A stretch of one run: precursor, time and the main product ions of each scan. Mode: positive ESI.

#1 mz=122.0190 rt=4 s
122.019 999; 120.023 9; 116.966 70; 109.094 7; 108.958 12; 104.008 18; 99.948 13; 99.003 52; 97.007 230; 90.947 49; 84.960 28; 80.945 26; 78.997 47; 72.937 105; 62.929 13; 60.987 31

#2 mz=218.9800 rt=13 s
218.983 999; 201.974 19; 200.973 180; 191.989 27; 190.988 253; 182.961 13; 172.978 46; 162.994 46; 153.009 15; 134.999 37; 116.988 9; 84.960 42

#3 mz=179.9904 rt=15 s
179.990 999; 175.986 22; 174.985 382; 171.025 96; 170.990 32; 161.980 36; 157.976 24; 157.034 29; 156.975 634; 138.963 47; 114.127 25; 110.071 26; 84.081 32; 58.065 21

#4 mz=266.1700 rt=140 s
204.138 999; 166.123 498; 109.958 165; 84.080 168; 71.946 117

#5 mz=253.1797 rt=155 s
253.182 586; 235.170 263; 223.049 105; 195.139 191; 177.127 99; 175.148 238; 166.970 119; 152.815 133; 147.116 109; 140.043 112; 135.117 221; 135.081 122; 133.101 217; 129.054 132; 125.059 193; 123.116 255; 119.085 268; 115.076 106; 109.101 407; 108.044 106; 107.086 255; 101.060 228; 97.065 146; 95.085 879; 93.070 113; 81.070 999; 69.070 269; 69.034 147

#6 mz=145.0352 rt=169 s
122.019 999; 121.966 61; 117.070 37; 97.008 77; 84.960 129; 78.997 32

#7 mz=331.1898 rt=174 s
331.191 999; 314.161 105; 196.881 50; 161.096 66; 159.080 63; 96.889 52; 84.081 54

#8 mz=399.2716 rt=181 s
399.272 999; 351.768 39; 181.850 48; 122.938 39; 86.096 58

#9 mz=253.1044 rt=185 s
253.104 999; 249.858 53; 234.148 57; 206.154 82; 137.907 57; 84.080 70; 58.903 40

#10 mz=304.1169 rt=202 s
304.118 235; 286.106 79; 258.111 503; 257.189 57; 257.129 335; 230.120 67; 181.105 107; 180.101 999; 124.076 65; 73.923 52; 51.893 47

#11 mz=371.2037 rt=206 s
91.917 893; 75.876 999

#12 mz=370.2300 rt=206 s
370.228 999; 347.217 50; 91.914 48

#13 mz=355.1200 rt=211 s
355.119 102; 327.123 412; 219.065 526; 138.063 102; 137.060 999; 86.096 62; 82.867 55

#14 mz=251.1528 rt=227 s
251.155 999; 195.034 60; 193.085 59; 105.070 112; 91.914 67; 81.070 140; 70.932 55

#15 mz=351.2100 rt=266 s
351.212 999; 339.008 47; 307.206 106; 305.126 213; 287.116 318; 269.106 99; 224.823 50; 209.131 71; 95.049 41; 78.982 39

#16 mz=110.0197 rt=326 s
96.009 103; 90.948 44; 87.004 999; 81.070 34; 77.999 215; 72.937 68; 67.055 90

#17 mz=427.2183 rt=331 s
427.217 999; 149.096 97; 118.087 129; 95.086 82; 93.961 62; 91.911 118

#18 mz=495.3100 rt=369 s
495.304 999; 184.073 113; 178.257 33; 176.521 34; 141.408 29; 132.216 30; 107.790 31; 106.367 28; 60.448 26

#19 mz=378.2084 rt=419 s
378.206 351; 355.194 574; 338.182 90; 337.182 999; 335.168 508; 326.650 58; 254.014 51; 223.072 51; 91.913 48; 75.939 48; 72.937 64; 65.934 41; 60.942 47

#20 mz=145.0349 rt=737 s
122.019 999; 121.966 337; 103.956 34; 97.007 75; 84.960 122; 62.929 71

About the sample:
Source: Mus musculus
Mass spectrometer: Q Exactive
Extract: methanol-water (1:1)
Strain: C57BL/6N
Treatment: BBS (control)
Sleep: sleep deprivation
Time: surgery
Latitude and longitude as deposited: 42.06 N, 87.67 W
Material: stool
Method: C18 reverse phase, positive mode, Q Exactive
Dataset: ONR Primary - Stool
